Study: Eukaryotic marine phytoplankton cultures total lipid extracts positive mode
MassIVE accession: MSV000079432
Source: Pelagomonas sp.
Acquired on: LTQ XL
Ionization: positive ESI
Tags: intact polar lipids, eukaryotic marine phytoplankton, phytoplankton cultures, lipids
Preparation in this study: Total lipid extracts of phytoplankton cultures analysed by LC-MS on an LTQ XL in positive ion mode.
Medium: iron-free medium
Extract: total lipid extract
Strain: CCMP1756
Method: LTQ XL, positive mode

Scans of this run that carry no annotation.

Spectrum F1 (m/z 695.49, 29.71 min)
strong (>30%): 385.2568
medium (5-30%): 193.0275 194.9940 197.0876 199.1463 201.1081 206.1597 207.1262 208.2359 209.1535 211.1836 213.1136 221.1975 222.2566 223.1613 225.2035 227.0653 239.1249 241.2650 251.3148 255.0380 275.0966 277.3109 281.3334 283.2154 293.0577 297.3520 299.1776 331.3988 367.2695 368.1966 369.3797 386.3359 411.2832 603.4207 612.5411

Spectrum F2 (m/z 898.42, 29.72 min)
strong (>30%): 697.4845 698.5083
medium (5-30%): 699.4960
weak (<5%): 293.3299 385.2846 387.3015

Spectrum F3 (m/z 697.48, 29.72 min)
strong (>30%): 211.1972 223.1424 237.2368 385.3605 387.3421 605.5560 623.4977 641.5591
medium (5-30%): 199.0894 201.0611 202.2147 207.1693 209.1059 221.1944 227.2137 229.2583 235.1007 239.0912 251.1504 263.1929 265.3090 267.1817 287.0940 293.2252 295.3026 309.3252 349.4223 367.4382 369.3615 377.3730 383.3973 386.3791 429.2988 439.5135 495.5443 679.8850

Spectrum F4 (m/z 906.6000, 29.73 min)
strong (>30%): 574.4344 576.4238 592.3286 594.3863 595.4901 645.5298
medium (5-30%): 283.0068 387.4292 426.3246 514.4017 516.5110 575.4734 577.4929 593.4043 596.5332 605.6339 623.5468 646.6013 647.4846 697.6292 698.5424 699.5502 844.5096 845.5456 846.6489 886.6751
weak (<5%): 385.2949 427.8496 446.4557 515.3727 556.3909 578.4355 603.4926 847.6294 849.1694 887.7596

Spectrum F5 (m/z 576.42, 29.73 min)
strong (>30%): 264.1939 516.4745
medium (5-30%): 159.0078 169.1378 183.1907 191.8658 200.9299 211.0995 213.1524 215.0377 224.8485 239.2397 246.1609 247.0247 283.2104 295.2890 312.2880 313.2473 337.1583 352.3646 372.1521 385.0887 386.2842 387.4445 400.1866 415.3425 441.5284 498.3914 515.3703 517.4256 533.4796 535.5187 558.5262
weak (<5%): 182.1555 188.8549 306.3612

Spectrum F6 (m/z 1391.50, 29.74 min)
strong (>30%): 916.5825 926.5945 1291.0942 1317.5540 1318.6958 1322.7985 1331.7053 1332.8865 1336.0133 1351.1404 1352.4453 1353.6814 1360.4344 1361.7325 1364.9135 1367.4442 1369.0933
medium (5-30%): 894.2639 918.6638 919.4497 921.7380 928.8555 941.7483 1074.6892 1165.3949 1203.4834 1255.4779 1337.4219 1338.0378 1343.9351 1345.7144 1346.9929 1366.0813 1372.9409 1373.9763 1375.0306

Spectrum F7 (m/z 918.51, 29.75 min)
strong (>30%): 717.5262 719.5776 735.5076 737.5760 815.4058 816.4131 817.4273 818.5031
medium (5-30%): 487.2859 514.3144 588.2707 589.2444 590.2712 691.0528 706.9604 718.6275 720.6036 736.5280 738.5491 743.0511
weak (<5%): 434.4879 488.4773 489.2983 515.2137 686.6313 695.5078 696.6260 697.5270 724.9527 726.0778 742.2708 743.9590 872.6656 898.6680 900.7517 901.7156

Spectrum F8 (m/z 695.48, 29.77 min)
strong (>30%): 385.3593
medium (5-30%): 195.1000 196.9797 199.2101 201.1798 204.9760 207.0507 209.0191 211.0956 212.9001 221.1484 223.2385 225.2415 227.2172 233.1595 235.2463 237.2410 239.2617 241.1045 247.3026 253.2721 261.2294 267.2287 269.2523 281.1678 285.2288 287.1399 293.2506 325.1918 367.2315 369.3266 575.4836 611.4634 621.4781
weak (<5%): 191.0592 291.2413

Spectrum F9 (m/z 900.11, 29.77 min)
strong (>30%): 698.7229 699.5486
medium (5-30%): 697.5907 700.5096
weak (<5%): 387.3096 601.6434 701.6465

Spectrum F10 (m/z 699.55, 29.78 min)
strong (>30%): 211.0525 225.2092 226.2668 239.2903 275.1439 295.3459 296.3669 297.3649 319.2261 368.1025 385.3336 386.2453 387.3466 388.3187 389.4158 509.4591 559.5883 589.7041 606.5591 607.4960 625.6331 643.7241
medium (5-30%): 198.1275 204.1601 212.2311 215.2062 223.2345 227.1926 234.1723 267.2734 289.2736 333.3569 482.5006 495.4448 541.5949 602.5219

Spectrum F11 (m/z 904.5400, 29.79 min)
strong (>30%): 574.3409 576.4014 592.3691 594.4529 645.5362
medium (5-30%): 282.8527 426.3748 428.5093 514.3853 575.3448 577.4724 593.4163 595.4059 603.6440 604.6306 623.5389 625.4979 626.5281 697.4725 698.5822 844.5812 845.5546 885.0389 885.9343 886.5857
weak (<5%): 264.0692 429.4159 500.4277 516.4946 601.6666 624.5120 627.4580 663.7272 860.1426 887.6055 893.5112

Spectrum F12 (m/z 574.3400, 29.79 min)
strong (>30%): 264.1206 514.3807 515.4550
medium (5-30%): 192.0202 204.2471 220.2694 227.0892 245.9609 265.2660 296.1516 309.2199 376.3618 385.2945 389.2585 413.5059 415.6992 426.3284 442.7492 444.2880 492.1960 531.5075 556.3989
weak (<5%): 167.0692 174.0027 186.0847 195.2326 221.1513 223.2296 269.1996 311.3122 366.3618 370.8967 379.4495 473.3799

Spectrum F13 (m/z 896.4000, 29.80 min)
strong (>30%): 695.4849 696.5138 697.4916
weak (<5%): 293.2139 385.3070 387.3054

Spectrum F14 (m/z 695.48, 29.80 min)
strong (>30%): 385.3681
medium (5-30%): 194.9541 199.1334 202.2520 205.2476 207.1353 209.1365 210.2663 211.1986 213.0002 219.1448 221.1040 223.1157 224.1595 225.2420 227.2541 233.2281 235.1822 237.1499 239.0118 249.1599 253.2112 255.2553 261.0789 267.2209 269.1441 279.2896 291.2371 292.3469 307.1329 367.3441 383.2938 386.4501 433.5247 621.5182 639.4570

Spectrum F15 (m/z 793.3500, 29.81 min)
strong (>30%): 291.2177 335.0681 353.2477 749.5042
medium (5-30%): 235.0753 247.1325 255.0798 261.0627 265.0486 279.1242 299.2786 309.1464 317.3640 319.2435 323.0149 343.0480 349.3517 397.3587 475.1721 485.2154 529.4062 557.0959 617.3378 661.5403 667.1500 705.2949
weak (<5%): 237.1013 361.3622 362.8195 388.4341 441.0745 473.3418 510.9894 513.4461 579.1965 599.4911

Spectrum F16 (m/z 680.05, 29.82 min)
strong (>30%): 660.7404 661.4525 662.3939
medium (5-30%): 291.2944 320.2934 467.4341 484.0135 505.2781 605.6325 618.5275 619.2115 621.4702 622.6352 623.3996 633.2513 644.2889 646.2932 663.5136 678.4821
weak (<5%): 335.3851 535.4084 539.6671 566.4957 570.6237 596.2967 604.5932 616.4448 620.7685 634.4285 635.6856 643.0816 648.4160 649.4529 664.3470 665.2441 670.7556

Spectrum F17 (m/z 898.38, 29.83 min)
strong (>30%): 697.4867 698.5456
medium (5-30%): 699.5480
weak (<5%): 385.3110 387.3111

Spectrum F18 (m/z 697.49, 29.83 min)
strong (>30%): 367.2991 385.3496 387.3832 605.3871
medium (5-30%): 201.1669 207.1322 213.1778 221.0942 223.1239 237.1552 239.2601 241.1430 255.2307 271.2665 293.3500 295.3131 309.2776 313.2260 325.3835 339.3447 349.3865 351.2950 369.3856 383.3302 386.3733 401.3891 417.3090 509.4866 533.4839 587.6142 588.6344 606.4853 613.5961 623.5609 641.4290 679.5158

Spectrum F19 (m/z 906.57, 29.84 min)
strong (>30%): 283.0119 574.3574 575.3434 576.3710 592.4402 594.2731 595.4152 645.5557 646.5399
medium (5-30%): 426.4632 428.4394 516.4077 577.4407 623.5171 647.6592 697.5848 698.6093 844.5019 845.6574 846.5996 887.0452 887.8801
weak (<5%): 264.2496 427.3397 514.3656 515.4341 517.4886 578.3554 605.6126 606.7592 624.5241 664.6364 699.6316 715.7328 888.8604 892.1170

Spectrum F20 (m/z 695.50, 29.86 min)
strong (>30%): 385.3575
medium (5-30%): 195.0002 197.1351 199.2463 201.0327 202.0328 205.1292 207.0470 209.1766 211.1469 213.1540 219.1853 221.2008 223.0886 224.9523 227.2164 233.0017 236.9589 239.1815 241.1842 247.2673 251.2293 253.2194 267.1744 269.2836 277.2087 283.3059 289.3211 291.1953 293.2525 299.3267 325.2018 367.3476 383.3175 603.4514 677.2811

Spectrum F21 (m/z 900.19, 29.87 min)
strong (>30%): 699.5298
medium (5-30%): 697.6032 698.7299 700.5328
weak (<5%): 387.3047 388.3617 601.6234 623.5237 701.5505 881.7220 882.9144

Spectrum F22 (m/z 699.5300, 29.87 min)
strong (>30%): 211.2614 224.0806 239.2119 269.2289 280.3047 295.2431 385.3524 386.3130 387.2928 388.3022 389.4538 546.2426 614.5932 615.7222 681.6383
medium (5-30%): 197.1974 203.1534 213.1995 215.2567 223.2125 227.2368 254.2696 255.1292 297.3112 305.2772 311.2078 313.2826 331.3626 333.2618 369.2704 414.3069 498.5278 573.5740 607.7093 625.6033 642.2983

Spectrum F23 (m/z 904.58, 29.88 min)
strong (>30%): 574.3900 576.4186 592.3572 594.4438 645.5177
medium (5-30%): 283.0470 514.3380 575.4678 577.4329 593.3112 595.5554 603.5269 604.6422 623.5411 625.5092 626.5389 663.4547 697.4422 844.5906 845.6346 886.1867 887.3059
weak (<5%): 385.3347 426.4027 428.5045 430.1452 515.1591 516.5079 601.6873 605.5349 624.4815 627.5464 649.3188 698.6041 743.4963 885.5103

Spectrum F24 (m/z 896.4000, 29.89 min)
strong (>30%): 695.5247 696.5125 697.4843
medium (5-30%): 385.2586
weak (<5%): 293.2847 387.4051

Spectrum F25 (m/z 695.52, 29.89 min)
strong (>30%): 211.0359 223.0930 237.1581 367.3593 385.3070
medium (5-30%): 190.9767 193.1427 197.0009 199.0454 201.2136 206.1883 209.0867 213.1765 215.1435 218.9610 221.1319 225.2499 226.1009 231.1998 239.2213 245.2431 247.1991 261.2026 293.2277 305.2247 325.2835 369.2549 383.1927 386.1310 397.1371 423.4865 472.5764 545.6984 603.4803 621.5548 639.6942

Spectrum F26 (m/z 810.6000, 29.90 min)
strong (>30%): 793.3467
medium (5-30%): 291.2247 335.2150 749.3584 794.3896
weak (<5%): 265.1714 299.2290 309.1878 317.2369 353.2285 397.1919 441.2867 485.3397 529.2840 667.4144 705.4018

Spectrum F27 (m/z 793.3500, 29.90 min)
strong (>30%): 291.3093 335.1649 667.2965 749.3680
medium (5-30%): 235.1024 247.2705 254.7123 263.2077 265.0489 279.1661 289.3426 299.0921 305.2594 309.1179 317.3014 333.1908 343.2944 351.2520 353.2973 378.8238 397.0904 431.3796 441.2673 447.2772 485.4494 511.3395 513.3455 517.0437 529.2872 557.5418 573.4711 617.4875 661.1503 705.4299 755.7627 775.2305

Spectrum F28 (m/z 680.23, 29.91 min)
strong (>30%): 661.4072
medium (5-30%): 484.8919 505.6937 605.5300 618.9761 623.3312 660.4131 662.3742 663.3281
weak (<5%): 320.2728 485.8254 535.3077 548.7631 554.4168 567.3455 598.3992 608.1700 616.3900 620.1640 621.3220 632.7332 634.3679 635.4094 637.4257 646.8138 647.7369 649.2153 665.3666 669.0381 678.4690

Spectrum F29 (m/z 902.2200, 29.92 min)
strong (>30%): 623.4679 624.5973 883.2724 884.2435
medium (5-30%): 882.5759
weak (<5%): 555.2086 574.3537 592.4062 601.6795 602.7646 603.6055 701.5386

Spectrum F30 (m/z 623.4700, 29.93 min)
strong (>30%): 313.2537 367.3438
medium (5-30%): 183.0599 193.1909 197.2225 199.1906 209.1867 211.0525 213.1363 221.2059 223.1559 225.1415 227.2451 237.2703 251.2451 253.1930 255.2092 293.3130 311.3382 314.3110 349.4339
weak (<5%): 185.0658 201.1278 219.1336 220.0246 229.1671 238.2142 247.1119 257.2852 261.0312 267.0811 291.3343 294.2251 321.2202 383.3336 605.5507

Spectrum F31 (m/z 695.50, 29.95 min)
strong (>30%): 221.2716 367.4470 385.2104
medium (5-30%): 195.2228 197.1393 199.1121 207.1891 209.1349 211.1314 212.9593 219.0276 223.1229 225.1844 227.1677 233.0154 237.0983 238.9604 249.0810 251.1572 252.9777 261.2496 267.2557 289.1979 293.2832 297.3495 369.3650 383.2050 493.4730 523.5450 585.5511 603.6469 611.4893 613.6183 621.6022 639.5544 677.4382

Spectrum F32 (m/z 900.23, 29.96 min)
strong (>30%): 699.5623
medium (5-30%): 601.6389 623.5145 697.4539 698.7015 700.5285 883.6656
weak (<5%): 385.4619 386.2831 387.3477 388.3682 599.5759 603.6753 701.6116 880.5228 881.6852 882.9113

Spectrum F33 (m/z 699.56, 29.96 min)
strong (>30%): 195.0430 203.9818 210.2411 211.0847 295.2926 296.1928 351.2054 386.2111 387.3572 389.4439 567.7166 607.2700 616.3311 625.6352 681.4559
medium (5-30%): 197.1550 200.0597 213.2664 226.1670 293.3368 328.1089 367.2438 368.2875 371.2738 373.4573 377.2410 465.4893 471.4844 492.4420 495.3268 541.4001 604.9534 607.9635 615.5493 629.7455 643.6122

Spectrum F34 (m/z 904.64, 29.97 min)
strong (>30%): 574.3318 645.5080
medium (5-30%): 283.0214 514.3735 575.4244 576.3690 577.4272 592.3721 593.4228 594.4052 595.4323 603.5339 623.5098 624.3959 625.4829 626.5872 697.5091 844.5678 845.6216 886.2309
weak (<5%): 385.4345 426.4520 516.4457 604.6322 605.6992 663.6340 698.6127 885.2309 887.3735

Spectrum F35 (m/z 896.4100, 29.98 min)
strong (>30%): 695.4841 696.5104 697.5066
medium (5-30%): 385.2625
weak (<5%): 293.2443 387.4149

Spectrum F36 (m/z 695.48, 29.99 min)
strong (>30%): 385.3856
medium (5-30%): 188.9407 194.9848 197.1136 199.1158 208.1696 211.1317 213.2221 223.0981 225.2579 233.1928 235.2012 237.1581 239.2140 241.2070 247.0756 248.9352 251.2738 293.0984 303.3348 309.3611 329.1673 409.4046 423.1944 443.4425 479.3847 495.3766 496.3671 525.0433 527.4692 558.6078 585.5392 603.5560 611.4907 621.6644 639.5369

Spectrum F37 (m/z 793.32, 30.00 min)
strong (>30%): 291.1996 335.2008 353.2374 397.1799 667.0542 705.3730 749.3384
medium (5-30%): 218.9493 221.2724 235.1814 237.2389 247.2169 251.1897 255.2538 265.0934 267.0205 273.2941 279.1075 299.0126 309.0678 311.2409 317.2554 341.1777 343.3130 349.1211 361.4115 367.1974 379.0660 403.4324 415.3802 423.0076 441.1450 601.7745 661.3362 667.7537 687.1647

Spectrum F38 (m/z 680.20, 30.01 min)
strong (>30%): 661.3030 662.3305
medium (5-30%): 485.2028 605.3242 618.0466 619.1197 622.0182 623.3721 636.3757 643.2161 648.5822 663.3428
weak (<5%): 320.2665 324.2826 326.3822 384.3356 410.4038 440.2021 453.3420 482.7084 483.8538 556.2228 567.0850 577.1555 596.4343 606.3820 608.1224 624.2421 634.5014 644.2094 647.3626 649.7483 664.6677 669.8720 671.7770 678.6746

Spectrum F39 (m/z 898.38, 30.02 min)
strong (>30%): 697.4457 698.5262
medium (5-30%): 699.6635
weak (<5%): 293.1860 295.2884 385.2782 387.4019

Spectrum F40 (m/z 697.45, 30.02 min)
strong (>30%): 209.0591 211.2454 275.2312 367.1564 385.3159 387.3590 605.6034 613.4588 623.4139
medium (5-30%): 197.2222 201.2436 205.1278 207.0891 213.0526 215.2369 223.0771 277.2702 293.2726 295.2659 313.2892 319.2698 338.3438 347.3978 415.4326 439.6658 501.5636 541.5373 547.3456 585.6314 586.5589 587.4643 588.6016 606.4673 615.5320 624.4832 679.5510
